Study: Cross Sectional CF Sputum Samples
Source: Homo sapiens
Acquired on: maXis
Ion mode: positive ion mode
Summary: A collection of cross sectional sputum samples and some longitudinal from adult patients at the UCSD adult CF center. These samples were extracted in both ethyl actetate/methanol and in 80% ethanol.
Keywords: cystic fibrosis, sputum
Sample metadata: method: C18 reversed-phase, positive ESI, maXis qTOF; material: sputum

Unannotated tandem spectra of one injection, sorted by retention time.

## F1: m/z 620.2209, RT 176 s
- [129.0708,0.881]
- [130.0190,0.593]
- [148.0324,1.000]
- [181.0381,0.610]
- [199.0679,0.652]
- [229.0924,0.669]
- [231.0757,0.602]
- [259.0795,0.788]
- [328.0993,0.585]
- [338.3015,0.610]
- [385.1851,0.619]
- [413.1746,0.585]
- [443.1075,0.678]
- [458.7047,0.652]
- [507.2866,0.661]
- [559.2292,0.958]
- [560.2302,0.669]
- [560.7504,0.636]

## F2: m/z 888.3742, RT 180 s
- [186.0503,0.234]
- [277.1400,0.206]
- [365.1335,0.889]
- [366.1373,0.243]
- [374.1647,0.213]
- [450.2143,0.209]
- [461.1790,0.265]
- [461.2101,0.292]
- [478.2234,1.000]
- [479.2305,0.585]
- [480.2487,0.193]
- [555.2514,0.247]
- [614.3068,0.211]
- [623.2789,0.229]
- [624.2702,0.197]
- [641.2932,0.292]
- [757.3220,0.245]
- [888.3718,0.526]

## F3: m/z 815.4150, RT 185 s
- [139.0351,0.099]
- [229.1412,0.098]
- [275.0802,0.103]
- [312.1419,0.089]
- [356.1553,0.116]
- [366.1897,0.108]
- [372.0928,0.094]
- [388.0539,0.116]
- [455.1943,0.259]
- [475.1996,0.092]
- [512.3209,0.104]
- [524.2641,0.092]
- [650.7963,0.096]
- [752.8444,0.098]
- [765.3538,0.091]
- [812.8645,0.094]
- [813.4450,0.106]
- [815.4103,1.000]

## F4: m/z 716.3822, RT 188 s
- [120.0515,0.419]
- [157.0719,0.421]
- [185.0688,0.574]
- [279.1170,0.579]
- [280.1191,0.356]
- [280.1525,0.565]
- [285.1248,0.465]
- [298.1617,0.995]
- [336.1382,0.479]
- [365.1330,0.819]
- [383.1464,1.000]
- [411.2469,0.391]
- [496.2357,0.707]
- [500.3022,0.456]
- [501.2970,0.604]
- [514.2459,0.551]
- [609.3201,0.400]
- [627.3295,0.567]

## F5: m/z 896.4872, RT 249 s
- [106.0198,0.136]
- [169.1088,0.136]
- [232.1170,0.166]
- [243.1072,0.147]
- [245.1699,0.128]
- [274.0821,0.149]
- [335.6592,0.157]
- [366.1195,0.128]
- [386.6884,0.132]
- [437.2389,0.138]
- [442.2570,1.000]
- [443.2650,0.149]
- [458.2276,0.275]
- [486.2254,0.461]
- [487.2325,0.195]
- [515.2827,0.216]
- [583.2759,0.149]
- [682.3521,0.637]

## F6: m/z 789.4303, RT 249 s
- [159.0625,0.107]
- [199.1576,0.151]
- [217.1265,0.107]
- [228.9697,0.120]
- [229.1335,1.000]
- [230.1392,0.140]
- [263.1204,0.099]
- [373.1331,0.151]
- [390.1519,0.107]
- [430.7122,0.113]
- [455.2283,0.137]
- [458.2315,0.167]
- [486.2221,0.266]
- [507.1147,0.110]
- [519.7722,0.104]
- [651.3202,0.113]
- [682.3511,0.112]
- [698.8521,0.104]

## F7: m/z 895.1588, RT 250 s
- [169.1083,0.402]
- [217.0994,0.595]
- [232.1133,0.344]
- [304.1407,0.287]
- [396.2187,0.277]
- [442.2597,0.762]
- [443.2658,0.256]
- [458.2357,0.552]
- [459.2425,0.268]
- [486.2266,1.000]
- [487.2220,0.375]
- [514.2822,0.884]
- [583.2746,0.244]
- [650.3351,0.256]
- [655.3596,0.299]
- [682.3558,0.869]
- [683.3646,0.390]
- [850.3829,0.232]

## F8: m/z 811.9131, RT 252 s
- [184.0462,0.115]
- [229.1393,1.000]
- [247.1070,0.121]
- [263.1381,0.113]
- [342.2180,0.102]
- [362.1876,0.108]
- [405.6888,0.136]
- [458.3217,0.108]
- [486.2177,0.179]
- [540.9407,0.107]
- [610.3196,0.113]
- [621.8111,0.103]
- [654.3733,0.103]
- [704.3320,0.105]
- [808.4171,0.207]
- [808.9063,0.103]
- [809.4033,0.141]
- [811.9122,0.263]

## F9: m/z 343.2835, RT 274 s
- [95.0475,0.131]
- [96.0583,0.125]
- [105.0020,0.181]
- [109.0677,0.085]
- [154.0252,0.077]
- [164.0028,0.098]
- [164.0537,0.127]
- [183.1520,0.138]
- [189.0181,0.110]
- [199.0455,0.090]
- [220.9459,0.110]
- [226.1328,0.092]
- [226.1956,0.100]
- [240.2134,1.000]
- [241.2174,0.146]
- [255.1533,0.081]
- [269.1740,0.096]
- [313.0631,0.094]

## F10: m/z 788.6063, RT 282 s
- [84.0563,0.152]
- [109.0676,0.222]
- [111.0830,0.152]
- [156.0552,0.137]
- [159.0475,0.158]
- [162.8665,0.135]
- [183.8952,0.146]
- [184.0511,1.000]
- [217.1149,0.135]
- [249.0986,0.135]
- [314.1157,0.158]
- [375.7199,0.143]
- [432.0378,0.141]
- [605.5443,0.416]
- [606.5499,0.219]
- [624.4012,0.139]
- [721.3281,0.148]
- [742.4413,0.156]

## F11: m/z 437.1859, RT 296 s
- [95.0493,0.073]
- [107.0480,0.069]
- [108.0544,0.074]
- [120.0553,0.096]
- [124.9697,0.079]
- [155.0755,0.087]
- [186.9652,0.079]
- [188.9223,0.069]
- [229.0630,0.072]
- [229.1051,0.085]
- [244.2395,0.081]
- [303.1030,0.131]
- [336.1219,0.069]
- [341.2953,0.069]
- [364.9772,0.070]
- [365.2811,0.079]
- [379.1765,0.091]
- [437.1847,1.000]

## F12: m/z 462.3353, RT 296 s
- [82.9749,0.139]
- [107.0542,0.133]
- [127.0119,0.122]
- [135.0479,0.109]
- [140.0451,0.106]
- [152.9928,0.139]
- [175.0158,0.117]
- [230.2259,0.115]
- [252.2513,0.198]
- [264.2527,0.280]
- [282.2646,1.000]
- [283.1610,0.104]
- [283.2614,0.272]
- [304.9345,0.109]
- [321.0950,0.111]
- [324.2805,0.100]
- [335.0730,0.120]
- [354.0238,0.131]

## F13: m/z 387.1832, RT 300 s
- [105.0332,0.161]
- [152.0108,0.100]
- [171.0901,0.124]
- [174.9926,1.000]
- [175.9941,0.139]
- [184.0570,0.111]
- [193.0079,0.137]
- [194.9240,0.100]
- [206.8911,0.150]
- [218.1268,0.115]
- [227.0260,0.108]
- [231.0546,0.197]
- [243.0826,0.115]
- [275.0523,0.146]
- [275.0804,0.119]
- [279.1046,0.122]
- [282.9639,0.106]
- [331.1207,0.104]

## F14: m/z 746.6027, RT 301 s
- [115.0432,0.135]
- [129.0775,0.128]
- [184.0486,1.000]
- [185.0543,0.188]
- [326.0948,0.128]
- [339.2712,0.116]
- [342.2953,0.116]
- [362.1738,0.173]
- [409.1838,0.122]
- [415.1976,0.135]
- [437.1862,0.199]
- [437.2434,0.126]
- [455.1862,0.126]
- [511.1521,0.133]
- [605.5469,0.266]
- [611.0172,0.120]
- [744.5837,0.180]
- [746.5977,0.156]

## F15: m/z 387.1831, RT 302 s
- [83.0094,0.116]
- [101.0287,0.134]
- [133.0360,0.118]
- [144.0358,0.148]
- [147.0594,0.138]
- [174.9397,0.118]
- [174.9917,1.000]
- [175.9893,0.122]
- [181.0029,0.169]
- [213.9161,0.134]
- [226.1179,0.128]
- [227.1266,0.118]
- [228.0323,0.128]
- [245.0394,0.152]
- [249.0925,0.120]
- [275.0514,0.368]
- [331.1180,0.157]
- [331.1836,0.118]

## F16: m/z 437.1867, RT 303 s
- [96.9961,0.021]
- [98.9467,0.032]
- [101.0107,0.021]
- [105.0291,0.021]
- [109.0641,0.025]
- [136.0504,0.020]
- [136.0689,0.023]
- [159.0576,0.021]
- [205.1447,0.020]
- [229.0692,0.023]
- [255.0771,0.024]
- [259.0757,0.021]
- [303.1059,0.192]
- [304.1106,0.020]
- [323.9337,0.021]
- [392.9610,0.028]
- [407.1757,0.023]
- [437.1852,1.000]

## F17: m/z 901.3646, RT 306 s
- [105.0495,0.063]
- [119.0574,0.047]
- [277.1252,0.048]
- [310.1223,0.050]
- [415.2097,0.061]
- [429.2068,0.052]
- [437.1863,0.117]
- [438.1819,0.049]
- [465.1731,0.083]
- [483.2270,0.049]
- [487.1523,1.000]
- [488.1593,0.239]
- [489.1296,0.103]
- [489.1750,0.062]
- [526.8167,0.071]
- [627.5309,0.096]
- [664.6857,0.050]
- [833.1959,0.050]

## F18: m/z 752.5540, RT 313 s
- [95.0506,0.142]
- [184.0526,0.143]
- [185.0536,0.079]
- [203.1579,0.103]
- [235.1206,0.081]
- [261.2097,0.079]
- [294.2974,0.120]
- [326.3100,0.090]
- [337.0931,0.760]
- [338.0967,0.119]
- [338.2978,0.088]
- [339.2332,0.132]
- [361.2610,0.469]
- [362.2661,0.145]
- [390.3053,0.088]
- [392.2838,0.078]
- [437.1854,1.000]
- [438.1885,0.378]

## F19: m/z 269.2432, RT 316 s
- [87.0233,0.133]
- [100.9548,0.112]
- [103.0011,0.092]
- [107.0515,0.245]
- [119.0575,0.167]
- [120.0119,0.096]
- [132.0631,0.112]
- [135.0538,0.195]
- [142.9687,0.108]
- [153.0643,0.100]
- [190.0172,0.096]
- [191.1481,0.092]
- [202.9976,0.090]
- [206.0656,0.145]
- [225.1981,0.100]
- [226.2346,0.088]
- [238.1240,0.137]
- [269.2431,1.000]

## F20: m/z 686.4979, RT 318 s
- [55.0693,0.040]
- [119.0531,0.054]
- [136.0439,0.043]
- [214.1052,0.033]
- [216.0208,0.040]
- [252.0949,0.032]
- [266.1103,0.039]
- [272.2789,1.000]
- [273.2790,0.261]
- [274.0800,0.080]
- [274.2828,0.070]
- [437.1863,0.261]
- [437.2883,0.038]
- [438.1881,0.039]
- [491.3696,0.037]
- [504.9330,0.045]
- [521.1288,0.035]
- [589.1045,0.031]

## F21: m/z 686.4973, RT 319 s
- [119.0531,0.032]
- [134.9728,0.039]
- [197.1064,0.034]
- [207.1171,0.039]
- [237.8049,0.034]
- [242.1660,0.032]
- [259.0775,0.035]
- [271.1772,0.048]
- [272.2787,1.000]
- [273.2797,0.183]
- [274.1712,0.040]
- [283.2684,0.034]
- [388.2345,0.035]
- [437.1865,0.193]
- [438.1889,0.060]
- [478.3297,0.035]
- [553.3187,0.040]
- [575.2669,0.038]

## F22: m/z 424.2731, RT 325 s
- [98.9478,0.090]
- [111.0809,0.102]
- [123.0500,0.115]
- [149.1002,0.077]
- [154.9842,0.140]
- [162.9503,0.100]
- [164.9819,0.077]
- [204.9966,0.095]
- [223.9347,0.097]
- [241.0256,0.100]
- [252.2510,1.000]
- [253.2581,0.077]
- [270.2645,0.158]
- [271.2644,0.080]
- [272.2678,0.082]
- [320.2764,0.072]
- [331.1509,0.072]
- [346.1939,0.092]

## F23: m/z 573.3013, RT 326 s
- [95.0494,0.139]
- [98.9507,0.232]
- [110.0376,0.141]
- [119.0574,0.134]
- [123.0853,0.141]
- [124.9676,0.218]
- [154.9820,0.228]
- [184.0488,0.239]
- [243.0206,0.136]
- [244.8464,0.145]
- [247.1289,0.151]
- [270.2579,0.136]
- [281.0143,0.164]
- [313.2583,1.000]
- [314.2684,0.198]
- [397.2879,0.141]
- [418.8065,0.173]
- [437.1947,0.279]

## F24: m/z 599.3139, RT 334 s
- [95.0484,0.130]
- [104.0730,0.115]
- [108.9978,0.125]
- [121.0715,0.122]
- [154.9821,0.300]
- [166.0204,0.107]
- [172.9938,0.105]
- [184.0516,0.114]
- [205.1759,0.105]
- [261.0211,0.178]
- [286.0220,0.110]
- [300.0180,0.129]
- [313.2600,0.125]
- [337.0812,0.114]
- [339.2767,1.000]
- [340.2761,0.508]
- [341.2684,0.105]
- [518.3211,0.105]

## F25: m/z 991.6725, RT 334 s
- [86.0611,0.043]
- [104.0743,0.078]
- [146.9545,0.040]
- [184.0468,0.055]
- [204.0668,0.037]
- [243.1291,0.040]
- [256.0718,0.038]
- [300.2832,0.036]
- [478.3295,0.070]
- [496.3339,1.000]
- [497.3367,0.229]
- [498.3414,0.038]
- [518.3170,0.179]
- [519.3145,0.083]
- [520.3101,0.039]
- [599.4382,0.055]
- [965.7526,0.040]
- [991.6660,0.203]

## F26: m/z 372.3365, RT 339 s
- [88.0406,0.064]
- [95.0494,0.045]
- [126.0234,0.060]
- [128.8697,0.048]
- [129.0610,1.000]
- [130.0650,0.090]
- [137.0285,0.051]
- [225.1532,0.057]
- [226.2409,0.051]
- [250.7770,0.049]
- [270.1174,0.048]
- [270.2617,0.565]
- [270.3040,0.055]
- [271.2687,0.073]
- [288.2839,0.047]
- [317.1920,0.047]
- [322.3040,0.046]
- [372.3352,0.256]

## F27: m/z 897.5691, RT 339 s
- [104.0685,0.027]
- [130.0167,0.027]
- [184.0510,0.032]
- [236.0880,0.026]
- [366.1215,0.027]
- [373.1541,0.027]
- [417.2280,0.220]
- [417.5096,0.028]
- [418.2335,0.035]
- [438.2841,0.031]
- [460.2734,1.000]
- [460.3426,0.074]
- [460.4985,0.027]
- [461.2719,0.184]
- [461.3537,0.035]
- [482.2550,0.031]
- [518.3221,0.026]
- [544.3340,0.036]

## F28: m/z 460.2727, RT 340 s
- [79.0142,0.087]
- [79.9343,0.092]
- [98.9486,0.087]
- [120.9342,0.197]
- [145.9723,0.105]
- [176.9672,0.896]
- [177.9698,0.192]
- [194.9834,0.102]
- [216.9595,0.102]
- [228.9537,0.095]
- [250.1790,0.102]
- [337.2620,0.094]
- [399.2153,0.220]
- [410.2538,0.094]
- [417.2274,1.000]
- [418.2322,0.430]
- [419.1764,0.141]
- [460.2750,0.107]

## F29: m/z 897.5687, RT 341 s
- [104.0735,0.067]
- [146.9534,0.065]
- [184.0461,0.106]
- [247.9231,0.059]
- [361.2609,0.069]
- [386.1451,0.060]
- [400.2173,0.063]
- [417.2287,0.236]
- [438.2884,0.084]
- [460.2725,1.000]
- [461.2752,0.245]
- [483.2562,0.071]
- [522.3500,0.153]
- [523.3555,0.078]
- [544.3323,0.162]
- [545.3320,0.118]
- [709.3224,0.060]
- [774.8477,0.071]

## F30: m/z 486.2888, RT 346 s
- [86.0703,0.117]
- [96.8806,0.098]
- [158.9547,0.086]
- [176.9702,0.254]
- [194.9804,0.160]
- [217.9946,0.090]
- [258.1598,0.086]
- [277.1960,0.085]
- [298.2987,0.090]
- [312.3036,0.090]
- [312.7957,0.089]
- [313.2567,0.149]
- [425.2352,0.176]
- [443.2442,1.000]
- [444.2488,0.189]
- [444.3301,0.096]
- [445.2517,0.112]
- [486.2861,0.169]

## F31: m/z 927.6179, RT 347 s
- [93.0686,0.060]
- [154.9863,0.080]
- [219.1909,0.071]
- [292.2776,0.088]
- [310.2974,0.060]
- [337.2585,0.155]
- [376.2788,0.055]
- [444.2433,0.108]
- [447.2935,0.064]
- [464.3050,1.000]
- [465.3089,0.183]
- [468.2993,0.122]
- [486.2825,0.135]
- [487.2943,0.069]
- [698.5107,0.055]
- [782.5696,0.076]
- [923.0082,0.086]
- [924.0015,0.099]

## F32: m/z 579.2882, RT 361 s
- [52.9798,0.050]
- [90.0185,0.059]
- [102.0364,0.059]
- [104.0713,0.047]
- [118.1262,0.046]
- [161.1127,0.051]
- [167.9473,0.048]
- [263.1120,0.058]
- [301.1263,1.000]
- [302.1293,0.217]
- [303.1281,0.070]
- [315.0287,0.049]
- [319.1422,0.047]
- [434.1474,0.049]
- [495.2455,0.053]
- [537.2707,0.058]
- [541.1011,0.122]
- [576.3634,0.053]

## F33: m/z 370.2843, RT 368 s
- [107.0522,0.099]
- [111.0913,0.095]
- [121.0341,0.256]
- [122.0374,0.090]
- [167.1110,0.075]
- [182.2139,0.072]
- [184.0461,0.094]
- [205.0051,0.076]
- [215.7489,0.072]
- [270.2676,0.090]
- [283.2481,0.088]
- [296.2762,0.087]
- [313.9922,0.080]
- [324.3108,1.000]
- [325.3160,0.180]
- [326.3245,0.151]
- [356.3431,0.118]
- [368.4142,0.552]

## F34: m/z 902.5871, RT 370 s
- [130.9343,0.064]
- [184.0484,0.208]
- [198.0285,0.061]
- [294.3087,0.096]
- [304.2719,0.054]
- [337.0925,0.107]
- [423.2751,0.067]
- [448.3074,0.080]
- [449.3258,0.057]
- [466.0692,0.054]
- [466.2460,0.072]
- [466.3222,1.000]
- [467.1908,0.068]
- [467.3259,0.281]
- [468.3309,0.089]
- [488.3000,0.077]
- [627.5286,0.208]
- [628.5331,0.152]

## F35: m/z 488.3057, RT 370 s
- [120.9343,0.274]
- [145.9695,0.106]
- [176.9686,0.513]
- [177.0074,0.116]
- [219.1556,0.141]
- [220.1888,0.093]
- [226.2342,0.310]
- [227.2364,0.099]
- [298.2953,0.091]
- [314.6973,0.107]
- [314.8278,0.087]
- [365.2918,0.109]
- [427.2497,0.142]
- [443.9448,0.100]
- [445.2636,1.000]
- [446.2637,0.355]
- [447.2649,0.249]
- [488.3126,0.219]

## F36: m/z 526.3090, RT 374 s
- [95.0493,0.136]
- [98.9476,0.148]
- [104.0739,0.284]
- [109.0704,0.148]
- [111.0850,0.145]
- [124.9666,0.204]
- [155.9873,0.168]
- [162.9883,0.150]
- [177.0893,0.154]
- [184.0513,1.000]
- [185.0523,0.253]
- [212.0727,0.161]
- [270.2622,0.228]
- [341.2921,0.790]
- [342.2968,0.277]
- [354.2910,0.246]
- [523.3542,0.253]
- [523.5953,0.224]

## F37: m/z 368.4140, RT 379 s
- [80.9834,0.088]
- [136.0899,0.078]
- [184.0517,0.074]
- [185.1025,0.051]
- [208.9927,0.053]
- [216.0471,0.057]
- [221.2712,0.062]
- [249.0768,0.083]
- [254.2238,0.069]
- [292.9666,0.078]
- [296.1260,0.066]
- [310.3431,0.056]
- [324.3118,0.103]
- [324.8970,0.076]
- [325.3164,0.050]
- [338.1775,0.065]
- [362.7972,0.052]
- [368.4150,1.000]

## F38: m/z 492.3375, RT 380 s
- [84.0399,0.213]
- [95.0474,0.205]
- [98.0625,0.217]
- [165.0918,0.205]
- [175.0737,0.225]
- [184.0527,0.245]
- [221.2148,0.217]
- [230.2381,0.221]
- [242.2758,0.229]
- [318.3225,0.213]
- [320.3170,1.000]
- [321.3211,0.623]
- [338.3272,0.418]
- [339.3398,0.614]
- [419.3095,0.301]
- [427.9978,0.257]
- [490.3606,0.205]
- [492.3383,0.293]

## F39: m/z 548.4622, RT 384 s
- [88.0416,0.047]
- [199.1073,0.046]
- [199.7839,0.049]
- [219.1542,0.722]
- [220.1569,0.123]
- [259.1523,0.066]
- [264.2505,0.049]
- [270.2633,1.000]
- [271.2663,0.258]
- [272.2681,0.047]
- [288.2734,0.164]
- [288.3164,0.059]
- [305.1958,0.067]
- [341.2993,0.075]
- [394.3968,0.046]
- [503.7811,0.049]
- [531.4602,0.067]
- [548.4619,0.840]

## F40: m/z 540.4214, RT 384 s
- [87.0417,0.156]
- [103.0434,0.146]
- [104.0735,0.127]
- [117.0611,0.154]
- [127.0412,0.141]
- [169.0609,0.291]
- [184.0517,0.135]
- [185.9582,0.139]
- [186.1860,0.131]
- [197.0604,0.256]
- [252.2523,0.287]
- [264.2529,0.375]
- [264.2830,0.191]
- [266.2660,0.137]
- [270.2637,1.000]
- [271.2632,0.244]
- [497.2966,0.275]
- [540.4215,0.678]

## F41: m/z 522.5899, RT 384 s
- [86.0205,0.054]
- [106.0178,0.058]
- [123.0897,0.123]
- [124.9654,0.070]
- [130.0893,0.061]
- [150.0876,0.068]
- [184.0536,0.065]
- [226.1897,0.057]
- [264.2532,0.101]
- [266.2789,0.068]
- [371.8842,0.059]
- [382.3151,0.060]
- [383.3069,0.058]
- [404.1048,0.067]
- [420.1095,0.056]
- [520.4727,0.058]
- [520.6569,0.056]
- [522.5920,1.000]

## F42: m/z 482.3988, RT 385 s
- [101.0247,0.150]
- [120.9350,0.136]
- [133.0570,0.233]
- [223.0435,0.494]
- [224.0435,0.169]
- [225.0237,0.576]
- [228.0103,0.148]
- [282.0284,0.229]
- [283.1610,0.133]
- [299.0471,0.542]
- [300.0504,0.197]
- [307.1920,0.136]
- [308.3196,0.504]
- [319.2740,0.138]
- [326.3285,0.191]
- [355.0545,0.136]
- [480.5052,1.000]
- [480.5533,0.201]

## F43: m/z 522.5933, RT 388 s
- [85.0641,0.058]
- [119.1313,0.042]
- [126.1040,0.047]
- [163.0825,0.043]
- [177.0950,0.061]
- [184.0518,0.043]
- [250.1292,0.044]
- [270.3002,0.076]
- [271.2979,0.060]
- [291.2271,0.062]
- [310.2768,0.045]
- [327.2090,0.057]
- [339.2827,0.045]
- [341.7038,0.051]
- [347.3347,0.045]
- [514.6870,0.043]
- [520.5759,0.061]
- [522.5909,1.000]

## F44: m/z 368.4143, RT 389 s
- [48.0356,0.063]
- [109.0367,0.086]
- [121.0673,0.084]
- [133.0797,0.068]
- [165.0818,0.086]
- [170.0568,0.074]
- [185.0377,0.062]
- [201.1466,0.066]
- [219.8953,0.110]
- [254.1225,0.063]
- [255.2652,0.059]
- [282.2925,0.063]
- [324.3112,0.206]
- [325.9516,0.069]
- [327.1155,0.069]
- [333.3183,0.074]
- [362.8769,0.071]
- [368.4143,1.000]

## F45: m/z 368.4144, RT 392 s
- [159.0876,0.089]
- [175.1237,0.045]
- [197.0644,0.086]
- [225.1412,0.051]
- [244.0226,0.056]
- [267.1001,0.054]
- [279.1443,0.074]
- [307.1744,0.058]
- [311.2400,0.056]
- [311.2961,0.067]
- [324.1625,0.060]
- [324.3114,0.053]
- [333.9205,0.060]
- [338.3709,0.049]
- [339.3663,0.058]
- [351.2725,0.123]
- [351.3209,0.057]
- [368.4143,1.000]

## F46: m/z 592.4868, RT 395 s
- [86.0569,0.107]
- [104.0738,0.243]
- [183.7793,0.070]
- [184.0499,0.159]
- [264.2555,0.095]
- [298.2964,1.000]
- [299.2975,0.220]
- [316.3077,0.098]
- [321.1935,0.265]
- [322.1962,0.129]
- [382.2514,0.109]
- [574.4842,0.146]
- [589.4255,0.374]
- [589.5188,0.102]
- [589.5587,0.084]
- [590.4270,0.316]
- [590.5242,0.071]
- [592.4902,0.809]

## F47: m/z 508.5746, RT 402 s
- [135.0918,0.067]
- [142.9167,0.057]
- [177.0894,0.059]
- [250.0439,0.062]
- [256.2818,0.128]
- [270.2939,0.088]
- [272.0519,0.061]
- [282.2553,0.096]
- [283.1545,0.052]
- [307.1361,0.055]
- [313.9324,0.052]
- [329.1533,0.052]
- [378.3642,0.056]
- [426.2640,0.060]
- [427.3303,0.176]
- [427.3629,0.066]
- [491.2502,0.052]
- [508.5731,1.000]

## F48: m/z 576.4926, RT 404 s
- [93.0245,0.128]
- [104.0755,0.108]
- [105.0780,0.125]
- [107.0090,0.154]
- [120.9328,0.132]
- [143.1018,0.110]
- [184.0461,0.193]
- [219.1561,0.372]
- [220.1595,0.229]
- [259.1587,0.147]
- [298.2931,1.000]
- [299.2987,0.260]
- [300.3040,0.123]
- [303.1719,0.119]
- [320.2764,0.242]
- [441.3726,0.128]
- [574.2872,0.110]
- [576.4942,0.926]

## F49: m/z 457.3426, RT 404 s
- [123.0853,0.085]
- [144.0739,0.091]
- [149.0347,0.079]
- [185.1283,0.082]
- [185.1538,0.076]
- [198.1545,0.094]
- [221.1735,0.101]
- [283.2483,0.070]
- [294.2097,0.078]
- [299.3023,0.069]
- [339.3481,0.079]
- [341.2925,0.253]
- [342.2947,0.164]
- [442.1832,0.067]
- [442.2961,0.072]
- [455.2032,0.078]
- [455.5130,0.067]
- [457.3406,1.000]

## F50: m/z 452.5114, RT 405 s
- [67.0954,0.094]
- [108.0608,0.132]
- [124.9721,0.107]
- [185.1377,0.110]
- [195.0769,0.092]
- [197.0646,0.090]
- [205.0566,0.092]
- [212.0955,0.103]
- [256.2471,0.114]
- [256.2842,0.114]
- [274.1252,0.107]
- [285.2562,0.096]
- [298.2990,0.092]
- [341.2958,0.090]
- [367.2525,0.128]
- [419.3684,0.090]
- [434.3014,0.094]
- [452.5112,1.000]

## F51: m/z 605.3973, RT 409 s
- [89.0196,0.133]
- [133.0580,0.131]
- [151.0473,0.177]
- [162.0430,0.122]
- [184.0517,0.130]
- [189.0346,0.154]
- [206.9656,0.139]
- [207.0437,0.133]
- [219.1617,0.120]
- [225.0562,0.394]
- [235.0781,0.130]
- [284.2430,0.128]
- [433.2502,0.293]
- [434.2516,0.139]
- [493.3148,0.120]
- [545.3768,0.223]
- [603.4105,0.124]
- [605.3982,1.000]

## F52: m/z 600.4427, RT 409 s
- [89.0214,0.087]
- [167.1163,0.078]
- [179.0465,0.152]
- [189.0249,0.082]
- [197.0594,0.090]
- [207.0446,0.356]
- [207.1401,0.069]
- [208.0471,0.127]
- [215.0750,0.078]
- [219.1575,0.090]
- [225.0565,1.000]
- [226.0584,0.090]
- [252.2559,0.073]
- [263.1028,0.070]
- [281.1225,0.197]
- [287.2238,0.073]
- [493.2707,0.082]
- [598.5183,0.085]

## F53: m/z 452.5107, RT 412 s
- [107.0523,0.107]
- [121.0663,0.081]
- [135.1451,0.080]
- [148.9959,0.099]
- [187.0150,0.212]
- [188.0174,0.110]
- [197.1120,0.110]
- [211.0470,0.091]
- [213.0678,0.083]
- [223.0699,0.085]
- [250.1918,0.089]
- [258.2590,0.115]
- [264.2261,0.083]
- [301.0072,0.086]
- [327.0738,0.086]
- [344.2253,0.096]
- [414.7643,0.083]
- [452.5095,1.000]

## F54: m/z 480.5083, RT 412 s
- [81.0299,0.075]
- [103.0575,0.057]
- [104.0714,0.057]
- [121.0794,0.085]
- [125.0632,0.072]
- [130.0916,0.059]
- [149.1027,0.058]
- [228.2094,0.069]
- [239.2142,0.061]
- [256.2452,0.185]
- [264.2552,0.065]
- [284.2798,0.064]
- [303.1461,0.064]
- [333.3179,0.091]
- [339.2783,0.057]
- [423.3959,0.058]
- [439.1869,0.070]
- [480.5056,1.000]

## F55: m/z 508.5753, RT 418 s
- [85.0640,0.043]
- [112.9561,0.019]
- [133.0566,0.022]
- [135.0872,0.023]
- [207.9505,0.022]
- [238.2314,0.020]
- [242.2616,0.023]
- [270.3029,0.024]
- [282.3055,0.020]
- [284.3159,0.021]
- [285.3214,0.025]
- [312.2826,0.020]
- [320.1163,0.020]
- [336.3481,0.020]
- [466.8214,0.021]
- [493.5331,0.021]
- [506.5618,0.023]
- [508.5748,1.000]

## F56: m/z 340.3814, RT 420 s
- [83.0076,0.042]
- [84.0600,0.054]
- [95.9998,0.055]
- [105.0352,0.048]
- [124.9720,0.052]
- [135.0156,0.045]
- [140.8723,0.045]
- [143.0971,0.051]
- [158.0686,0.068]
- [214.0760,0.059]
- [225.0787,0.063]
- [238.0840,0.045]
- [296.1379,0.056]
- [296.1635,0.050]
- [324.3097,0.181]
- [325.3163,0.050]
- [338.3272,0.122]
- [340.3815,1.000]

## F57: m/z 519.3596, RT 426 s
- [182.0449,0.123]
- [184.0489,0.189]
- [207.1657,0.120]
- [233.1645,0.094]
- [250.2389,0.099]
- [268.2842,0.098]
- [269.9900,0.099]
- [270.2987,0.128]
- [293.2795,0.101]
- [366.3193,0.096]
- [381.3189,0.121]
- [393.1776,0.106]
- [407.1434,0.110]
- [407.2346,0.332]
- [408.2344,0.138]
- [420.7737,0.113]
- [433.3942,0.110]
- [519.3599,1.000]

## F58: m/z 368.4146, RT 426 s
- [69.9468,0.066]
- [87.0027,0.116]
- [93.0322,0.088]
- [95.0513,0.094]
- [97.0274,0.072]
- [100.0416,0.066]
- [114.0599,0.075]
- [121.0706,0.077]
- [254.2267,0.091]
- [267.0872,0.068]
- [270.0815,0.084]
- [297.2833,0.065]
- [310.3024,0.095]
- [325.3233,0.071]
- [325.3663,0.072]
- [366.2356,0.078]
- [366.3802,0.090]
- [368.4145,1.000]

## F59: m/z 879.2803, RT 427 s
- [133.0550,0.065]
- [172.0922,0.085]
- [177.0868,0.045]
- [182.8371,0.040]
- [184.0506,0.488]
- [187.0687,0.043]
- [217.0896,0.061]
- [218.0915,0.042]
- [286.0264,0.040]
- [440.4542,0.041]
- [471.0974,1.000]
- [472.1035,0.164]
- [473.0961,0.508]
- [474.0973,0.089]
- [716.5577,0.042]
- [810.6030,0.063]
- [876.6868,0.062]
- [877.6638,0.045]

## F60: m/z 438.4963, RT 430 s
- [54.9881,0.094]
- [98.9468,0.061]
- [121.0051,0.070]
- [138.9860,0.085]
- [165.1021,0.075]
- [187.1313,0.093]
- [206.1797,0.078]
- [214.1924,0.081]
- [225.1056,0.101]
- [241.1986,0.070]
- [242.2743,0.063]
- [244.2402,0.082]
- [251.0228,0.079]
- [302.0188,0.064]
- [336.8078,0.108]
- [371.2022,0.071]
- [436.4444,0.087]
- [438.4927,1.000]
